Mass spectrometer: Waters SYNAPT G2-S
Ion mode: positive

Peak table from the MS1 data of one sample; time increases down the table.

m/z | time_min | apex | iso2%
260.7607 | 20.63 | 5.9e2 | -
570.4565 | 20.63 | 5.0e2 | -
527.2467 | 20.63 | 4.7e2 | -
104.1075 | 20.69 | 1.8e3 | -
723.5212 | 20.69 | 1.1e3 | -
382.2515 | 20.69 | 7.6e2 | -
495.5990 | 20.69 | 5.3e2 | -
835.5918 | 20.69 | 5.3e2 | -
456.6000 | 20.69 | 5.2e2 | -
329.1919 | 20.69 | 4.8e2 | -
472.5767 | 20.69 | 4.4e2 | -
497.5976 | 20.69 | 4.1e2 | -
195.1220 | 20.69 | 4.0e2 | -
843.6941 | 20.75 | 7.4e2 | -
816.6540 | 20.75 | 7.4e2 | -
380.2922 | 20.75 | 7.1e2 | -
709.4478 | 20.75 | 6.4e2 | -
832.6848 | 20.75 | 6.2e2 | -
547.3571 | 20.75 | 6.0e2 | -
665.4108 | 20.83 | 8.3e2 | -
849.4421 | 20.83 | 6.2e2 | -
213.2405 | 20.83 | 5.7e2 | -
385.3766 | 20.83 | 4.0e2 | -
752.2330 | 20.89 | 3.6e3 | -
336.6901 | 20.89 | 9.6e2 | -
844.6802 | 20.89 | 8.3e2 | -
262.7577 | 20.89 | 8.1e2 | -
818.6556 | 20.89 | 6.6e2 | -
655.3809 | 20.89 | 6.0e2 | -
411.1835 | 20.89 | 5.7e2 | -
570.5954 | 20.89 | 5.7e2 | -
210.1792 | 20.89 | 5.0e2 | -
454.2124 | 20.97 | 7.9e2 | -
705.5000 | 20.97 | 7.8e2 | -
246.1822 | 20.97 | 6.2e2 | -
540.4437 | 20.97 | 4.8e2 | -
717.5099 | 20.97 | 4.6e2 | -
793.5445 | 20.97 | 4.3e2 | -
489.3141 | 21.03 | 1.1e3 | -
561.3611 | 21.03 | 8.0e2 | -
